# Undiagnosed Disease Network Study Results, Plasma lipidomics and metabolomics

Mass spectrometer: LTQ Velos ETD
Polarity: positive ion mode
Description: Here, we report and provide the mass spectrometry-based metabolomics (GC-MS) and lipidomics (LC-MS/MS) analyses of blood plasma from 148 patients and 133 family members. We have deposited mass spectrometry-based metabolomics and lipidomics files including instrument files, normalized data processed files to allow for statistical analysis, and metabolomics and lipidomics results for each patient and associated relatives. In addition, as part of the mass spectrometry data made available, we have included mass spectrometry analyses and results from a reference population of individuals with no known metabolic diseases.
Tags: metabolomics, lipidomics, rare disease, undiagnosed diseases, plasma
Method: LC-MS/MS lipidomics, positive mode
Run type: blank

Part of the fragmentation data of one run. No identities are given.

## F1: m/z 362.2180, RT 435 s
strong (>30%): 345.169 344.080
medium (5-30%): 97.117 327.223 123.040 99.135 157.143 113.107 115.079 307.160 302.222 232.161 101.131 137.132

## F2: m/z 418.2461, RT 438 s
strong (>30%): 401.267 363.117
medium (5-30%): 402.206 331.329 359.181 361.348 383.343 373.311 275.136 319.072 345.159
weak (<5%): 384.271 375.285 123.102

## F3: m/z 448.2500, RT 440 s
strong (>30%): 431.254 430.385 318.291 290.159 413.164 403.333 141.113
medium (5-30%): 169.040 99.124 142.097 289.214 371.234 308.172 97.034

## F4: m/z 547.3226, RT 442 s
strong (>30%): 547.322 529.390 530.316
medium (5-30%): 487.220 417.283 489.190 528.639 503.351 459.327 511.533 512.386 501.284
weak (<5%): 485.438 538.252

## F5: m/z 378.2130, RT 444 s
strong (>30%): 360.251 361.215 99.011 157.110 97.055 115.114 248.056
medium (5-30%): 113.126 123.107 111.088 101.122 95.102 343.193 231.134

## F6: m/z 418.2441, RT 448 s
strong (>30%): 401.307 363.176 402.218
medium (5-30%): 359.220 331.199 361.233 383.393 275.234 123.145 191.149 317.280
weak (<5%): 373.327 410.711 307.089

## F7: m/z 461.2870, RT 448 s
strong (>30%): 123.080 109.101 443.351 123.117 255.124 149.024 113.060 123.041 95.085 99.044 269.138 151.149 252.216 387.172

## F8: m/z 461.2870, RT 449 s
strong (>30%): 461.289 443.341
medium (5-30%): 444.219 401.079 425.312 403.277 426.247 373.270 415.271 289.253
weak (<5%): 329.245 307.250 331.241 303.222

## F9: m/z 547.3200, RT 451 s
strong (>30%): 529.391 530.366
medium (5-30%): 417.230 489.148 487.228 459.362 512.347 511.493 485.319 503.386 501.336 403.206 528.482
weak (<5%): 447.279

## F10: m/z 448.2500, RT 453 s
strong (>30%): 431.211 430.356 290.238 141.115
medium (5-30%): 318.170 169.102 413.280 289.138 99.048 142.182 432.148 403.239 122.968 388.181

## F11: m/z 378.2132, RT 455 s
strong (>30%): 360.289 361.274 99.108 115.146 141.145
medium (5-30%): 123.123 113.131 157.086 248.169 97.053 101.097 155.192 231.068 343.237

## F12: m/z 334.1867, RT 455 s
strong (>30%): 317.118 316.211 97.055 99.038
medium (5-30%): 171.025 169.050 149.108 112.991 101.097 157.142 115.067 109.080 299.237 274.134

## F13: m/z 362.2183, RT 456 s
strong (>30%): 345.150 344.285
medium (5-30%): 98.959 113.087 157.024 101.106 123.097 327.280 114.998 232.165 141.139 287.079 111.113 181.174

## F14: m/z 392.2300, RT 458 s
strong (>30%): 375.194 374.285 357.249
medium (5-30%): 99.033 373.435 157.072 113.079 149.030 280.117 97.082 123.123 332.233 167.024 384.109

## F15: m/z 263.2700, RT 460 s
strong (>30%): 132.105 245.168
weak (<5%): 217.129 205.068 203.079

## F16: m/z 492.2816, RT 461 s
strong (>30%): 474.377 475.275 362.260 432.230 457.274
medium (5-30%): 447.426 473.443 123.010 157.165 113.068 456.415 403.366 404.379 438.941

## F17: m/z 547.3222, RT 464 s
strong (>30%): 529.384 530.377
medium (5-30%): 417.219 487.285 459.366 511.425 489.278 512.327 528.560 503.195 485.338 473.212 361.289 501.483

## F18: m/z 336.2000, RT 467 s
strong (>30%): 318.197 319.167
medium (5-30%): 301.155 290.177 115.093 300.351 248.219 276.059 278.165 123.106 291.118 113.073 97.115 101.107

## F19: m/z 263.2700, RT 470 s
strong (>30%): 132.126 245.182
weak (<5%): 217.230 203.149 205.186

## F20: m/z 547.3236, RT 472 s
strong (>30%): 529.401 530.367
medium (5-30%): 487.422 417.306 489.313 459.417 511.320 503.333 528.314 512.278 501.463 485.507
weak (<5%): 447.357 473.429

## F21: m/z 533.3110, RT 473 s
strong (>30%): 515.303 524.863 516.298
medium (5-30%): 473.267 497.378 475.194 403.228 445.214 498.248 433.242 487.427 457.287 123.139 417.293

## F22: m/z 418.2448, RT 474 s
strong (>30%): 401.260
medium (5-30%): 402.251 363.197 275.178 384.213 331.328 383.233 361.337 359.251 127.104 377.241 123.159 373.326 249.138

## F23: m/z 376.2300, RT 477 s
strong (>30%): 359.181 157.023 99.035 358.336 341.216
medium (5-30%): 113.032 316.241 123.114 111.089 97.067 299.127 169.038 312.983 115.076

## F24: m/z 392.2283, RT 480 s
strong (>30%): 374.296 375.176 357.145 157.127
medium (5-30%): 99.119 113.057 149.011 373.366 280.229 341.249 262.210 127.110 279.154 97.131

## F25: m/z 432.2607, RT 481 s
strong (>30%): 415.339 416.260
medium (5-30%): 373.242 375.399 397.269 320.825 387.368 345.287 405.250 323.122 398.302 289.071 414.398 303.226

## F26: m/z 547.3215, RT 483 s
strong (>30%): 529.374 530.332
medium (5-30%): 487.277 417.343 489.396 512.359 459.338 511.547 485.449 447.356 471.298 528.360 501.360 503.346

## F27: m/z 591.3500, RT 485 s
strong (>30%): 573.367 574.415
medium (5-30%): 461.335 531.318 533.425 503.410 403.263 433.270 556.287 555.542 529.564 491.402 582.578 347.285

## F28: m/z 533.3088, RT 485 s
strong (>30%): 533.307 515.310
medium (5-30%): 524.929 516.295 473.218 475.150 487.467 403.206 497.355 445.341 521.783
weak (<5%): 498.207 457.343 473.964

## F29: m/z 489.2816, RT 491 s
strong (>30%): 471.396 480.778 472.308
medium (5-30%): 429.216 431.351 401.267 454.293 445.337 453.338 359.302 433.335 415.285 412.213 443.398

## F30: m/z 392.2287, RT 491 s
strong (>30%): 375.195 374.312
medium (5-30%): 280.239 113.037 357.161 99.115 149.005 157.069 373.377 332.265 123.071 346.373 115.134 125.145

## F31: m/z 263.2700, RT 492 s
strong (>30%): 132.162 245.191
weak (<5%): 146.131

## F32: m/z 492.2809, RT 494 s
strong (>30%): 474.341 475.248 362.229
medium (5-30%): 473.345 457.278 432.273 123.136 447.415 248.216 434.253 404.283 483.956 157.115 113.114

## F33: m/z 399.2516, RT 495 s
strong (>30%): 299.173
medium (5-30%): 199.066 381.326

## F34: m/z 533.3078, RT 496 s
strong (>30%): 515.423 524.810 473.183 516.306
medium (5-30%): 403.321 497.277 475.367 498.305 445.321 514.405 459.296 457.370 489.489 487.384

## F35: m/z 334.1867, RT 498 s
strong (>30%): 317.148 316.215 101.124 97.064 171.081
medium (5-30%): 157.122 115.052 113.143 169.128 99.121 149.125 215.142 109.144 204.241

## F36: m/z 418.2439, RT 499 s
strong (>30%): 401.318
medium (5-30%): 402.249 359.286 363.188 373.320 384.232 331.369 383.345 275.181 361.331 391.358
weak (<5%): 375.341 293.213 137.179

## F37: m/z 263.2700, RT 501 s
strong (>30%): 132.145 245.207
weak (<5%): 217.227 203.134

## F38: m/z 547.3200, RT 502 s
strong (>30%): 529.463 530.453
medium (5-30%): 487.190 417.357 489.250 511.363 512.394 528.490 459.367 503.375 501.343 485.464 447.367 471.435

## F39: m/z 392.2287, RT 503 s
strong (>30%): 375.195 374.300
medium (5-30%): 99.020 113.106 357.312 157.169 280.244 149.032 97.083 356.362 123.137 250.991 332.242 262.167

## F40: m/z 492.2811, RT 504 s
strong (>30%): 474.376 475.236 362.196 432.296 473.497 457.324
medium (5-30%): 483.809 447.298 157.109 123.050 113.031 446.014 456.672 415.300

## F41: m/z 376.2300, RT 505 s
strong (>30%): 359.213 157.029 99.076 341.169 358.422
medium (5-30%): 316.279 123.111 113.110 109.113 125.066 299.204 111.080 127.138 141.145

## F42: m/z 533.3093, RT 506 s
strong (>30%): 515.407 524.782 516.319 473.255
medium (5-30%): 475.121 403.279 498.242 445.297 343.192 497.431 489.375 473.992 514.386 457.315

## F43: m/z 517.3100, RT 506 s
strong (>30%): 255.121 123.042 457.803 181.084 195.099 183.063 197.078 113.060 311.180 211.094 97.065 325.163 221.113 311.153

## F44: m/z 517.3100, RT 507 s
strong (>30%): 499.365 500.323 457.148 459.237
medium (5-30%): 387.156 327.181 429.389 482.284 441.367 471.307 481.344 255.204 473.373 311.184

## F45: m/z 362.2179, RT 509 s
strong (>30%): 345.197 362.217 344.281
medium (5-30%): 113.052 99.089 157.065 123.096 101.088 327.233 115.131 232.216 111.143
weak (<5%): 317.242 181.137

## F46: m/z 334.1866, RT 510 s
strong (>30%): 317.144 316.177
medium (5-30%): 169.171 101.093 99.105 115.130 171.143 97.127 299.176 123.111 113.076 127.122 109.148 149.121

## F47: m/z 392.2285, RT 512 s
strong (>30%): 375.152 374.269
medium (5-30%): 357.170 113.031 280.176 157.138 99.062 97.048 115.128 123.127 167.031 334.335 150.018 149.066

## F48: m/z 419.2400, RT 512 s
strong (>30%): 401.343 402.202 363.152
medium (5-30%): 359.169 275.138 331.237 384.256 400.731 361.108 383.346 373.274 127.116 289.169 293.186

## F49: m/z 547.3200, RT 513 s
strong (>30%): 529.439 530.325
medium (5-30%): 417.252 487.209 528.577 512.303 459.354 489.388 511.416 501.406 447.282 485.254 503.484 433.255

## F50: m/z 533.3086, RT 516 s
strong (>30%): 515.378 524.859 516.382 475.291
medium (5-30%): 473.188 403.254 514.715 445.451 489.340 497.337 343.220 487.323 498.271 459.248

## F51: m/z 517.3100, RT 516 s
strong (>30%): 255.120 181.084 123.042 137.058 123.082 123.117 327.175 183.064 197.080 269.137 239.130 253.142 99.044 286.342

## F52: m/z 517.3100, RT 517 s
strong (>30%): 499.298 500.310
medium (5-30%): 457.210 459.265 387.241 429.276 255.199 508.720 385.271 482.279 473.362 481.481 327.229 441.247

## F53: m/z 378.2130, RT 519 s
strong (>30%): 360.352 361.176 157.148 115.156 99.108 101.068 141.138 113.138 248.061 111.130 123.151
medium (5-30%): 85.112 137.149 231.143

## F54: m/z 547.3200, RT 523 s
strong (>30%): 529.388 530.288 417.209
medium (5-30%): 528.599 487.342 489.280 459.309 485.453 511.272 473.327 538.514 433.366 512.409 447.258

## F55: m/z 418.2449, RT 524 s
strong (>30%): 401.365 402.241
medium (5-30%): 363.327 359.300 383.414 275.211 331.402 373.411 293.295 361.333 127.097 149.101 375.329
weak (<5%): 289.268

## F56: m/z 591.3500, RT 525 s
strong (>30%): 573.367 574.398
medium (5-30%): 531.297 461.372 533.258 555.483 556.289 503.392 517.326 491.265 403.141 529.445 547.278 515.398

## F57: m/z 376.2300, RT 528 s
strong (>30%): 359.156 376.232 157.016 341.198 358.361
medium (5-30%): 99.051 316.166 123.046 113.121 111.043 169.135 357.419
weak (<5%): 313.202 330.346

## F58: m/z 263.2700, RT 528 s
strong (>30%): 132.150
medium (5-30%): 245.180
weak (<5%): 217.226

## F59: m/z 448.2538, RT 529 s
strong (>30%): 431.203 430.449 413.123 290.158
medium (5-30%): 169.154 318.204 141.137 289.305 157.100 113.111 115.123 429.743 371.184 109.069

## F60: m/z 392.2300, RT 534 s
strong (>30%): 375.119 374.155 357.184 113.050
medium (5-30%): 99.046 97.077 280.193 156.978 111.016 332.197 149.078 123.039 195.114 115.095

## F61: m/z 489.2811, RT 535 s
strong (>30%): 471.317 480.813 472.232
medium (5-30%): 429.113 401.185 454.238 431.294 359.167 453.427 470.361 445.261 443.375 415.323 255.149

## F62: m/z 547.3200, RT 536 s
strong (>30%): 529.375 530.345
medium (5-30%): 417.304 487.386 459.356 489.313 528.478 512.242 511.376 538.531 485.500 501.365 503.370 289.102

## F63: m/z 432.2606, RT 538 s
strong (>30%): 415.347 416.188
medium (5-30%): 373.252 389.208 303.163 397.368 375.250 345.334 333.149 387.236 398.220 414.656 127.154 319.157

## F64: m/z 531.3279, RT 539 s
strong (>30%): 513.364 514.276
medium (5-30%): 401.240 471.313 443.367 473.299 495.305 496.324 345.191 487.359 427.221 310.959 211.154 485.339

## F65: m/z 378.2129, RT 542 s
strong (>30%): 361.202 360.286 99.067 115.146 97.118 141.080 123.102 113.028 157.143 248.187 318.261
medium (5-30%): 111.153 343.261 142.152

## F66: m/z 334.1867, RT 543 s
strong (>30%): 317.207 316.243 171.114
medium (5-30%): 97.127 299.173 101.108 115.015 113.124 109.132 157.001 149.146 204.227 167.108 257.229

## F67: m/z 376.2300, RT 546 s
strong (>30%): 359.191 157.065 341.270 99.038
medium (5-30%): 358.357 169.153 123.076 316.146 113.089 299.126 111.033 109.135 171.119
weak (<5%): 127.000

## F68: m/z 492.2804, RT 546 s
strong (>30%): 474.324 475.227 362.274 473.413 432.320 457.284
medium (5-30%): 123.066 483.520 157.130 456.461 415.202 113.049 434.259 429.257

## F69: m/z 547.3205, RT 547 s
strong (>30%): 529.458 530.359
medium (5-30%): 487.273 417.249 528.591 489.337 503.277 538.339 512.340 511.196 433.193 459.413 501.473 471.357

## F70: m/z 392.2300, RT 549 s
strong (>30%): 374.271 375.159 357.213
medium (5-30%): 99.068 113.035 280.202 148.994 157.124 97.126 279.087 114.994 166.937 111.132 332.145

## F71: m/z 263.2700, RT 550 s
strong (>30%): 132.117
medium (5-30%): 245.173
weak (<5%): 203.123

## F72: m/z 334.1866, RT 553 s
strong (>30%): 317.226 316.224 97.087
medium (5-30%): 171.215 169.079 299.126 157.109 101.102 111.084 149.179 99.128 274.224 115.155 204.136

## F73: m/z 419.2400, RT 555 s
strong (>30%): 360.840
medium (5-30%): 123.080
weak (<5%): 401.344 151.194 109.101 121.102 361.246 95.084 99.044 401.296 189.150 111.081 137.096 291.156

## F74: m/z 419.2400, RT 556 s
strong (>30%): 401.335 402.209
medium (5-30%): 363.227 400.696 359.256 383.257 275.147 361.219 331.266 375.317 384.186 342.144 373.265 305.198

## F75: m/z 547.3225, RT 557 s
strong (>30%): 529.422 530.375
medium (5-30%): 417.246 511.379 459.342 528.460 487.486 489.254 512.394 503.379 433.327 501.555 471.381 473.370

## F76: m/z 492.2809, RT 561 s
strong (>30%): 474.408 475.270 362.157
medium (5-30%): 457.261 432.289 473.526 157.135 113.050 447.323 483.320 404.389 248.199 448.127 415.262

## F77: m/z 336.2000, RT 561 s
strong (>30%): 318.206 97.065 222.148 123.080 318.249 164.108 318.167 131.070 137.096 138.092 99.044 209.893 115.075 169.174

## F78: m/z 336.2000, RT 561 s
strong (>30%): 318.326 319.289
medium (5-30%): 222.222 301.201 300.215 276.147 248.192 294.294 206.218 269.321 115.144 99.093 290.263 273.228

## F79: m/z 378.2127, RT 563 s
strong (>30%): 360.250 361.146 99.047 115.026 157.017 113.055 248.107 123.094 96.996 141.020 318.219
medium (5-30%): 111.112 343.268 101.081

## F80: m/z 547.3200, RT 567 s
strong (>30%): 529.473 530.303
medium (5-30%): 487.367 417.230 489.320 528.656 512.292 501.532 503.359 459.306 309.255 485.490 389.335 471.421

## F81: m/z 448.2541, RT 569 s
strong (>30%): 431.222 430.413 413.092 318.203
medium (5-30%): 290.207 169.123 157.149 99.045 289.121 403.262 123.097 113.006 381.286 115.062

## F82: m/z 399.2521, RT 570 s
strong (>30%): 199.073
medium (5-30%): 299.162 143.011 101.096 98.984 267.121
weak (<5%): 125.000 381.316 123.042 181.084 243.100 111.044

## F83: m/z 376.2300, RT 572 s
strong (>30%): 359.151 157.054 341.152 99.058 358.210
medium (5-30%): 97.084 113.101 169.125 316.191 125.074 301.135 141.097 123.067 299.180

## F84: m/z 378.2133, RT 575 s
strong (>30%): 360.191 361.214 157.146 99.098 115.023 97.040 113.128 123.142 248.125 140.992
medium (5-30%): 111.147 318.314 343.281 342.416

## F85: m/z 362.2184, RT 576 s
strong (>30%): 345.136
medium (5-30%): 344.228 99.055 156.980 97.135 101.057 232.123 115.032 111.046 123.132 214.977 327.176
weak (<5%): 141.047 243.251

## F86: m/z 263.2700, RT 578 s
strong (>30%): 132.107
medium (5-30%): 245.152
weak (<5%): 205.166 217.184

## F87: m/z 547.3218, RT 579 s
strong (>30%): 529.399 530.235
medium (5-30%): 489.124 487.375 459.368 417.348 511.404 512.349 485.334 528.714 503.307 471.234 447.279 473.316

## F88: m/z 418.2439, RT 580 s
strong (>30%): 401.272 402.197
medium (5-30%): 359.168 363.078 360.981 383.372 373.316 275.174 127.155 331.314 384.217 319.244 357.253 377.277

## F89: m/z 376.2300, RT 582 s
strong (>30%): 359.211 157.038 99.093 341.163
medium (5-30%): 97.112 113.056 316.173 298.985 115.068 123.062 169.183 340.242 317.176 153.144

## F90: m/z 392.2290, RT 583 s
strong (>30%): 375.171 374.258 357.230 149.101
medium (5-30%): 113.062 157.026 115.132 123.103 279.118 99.072 332.196 280.170 97.106 373.327

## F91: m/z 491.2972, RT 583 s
strong (>30%): 474.502 475.249 432.293
medium (5-30%): 362.258 473.463 457.245 483.738 123.059 113.147 157.141 447.332 434.337 111.054 248.259
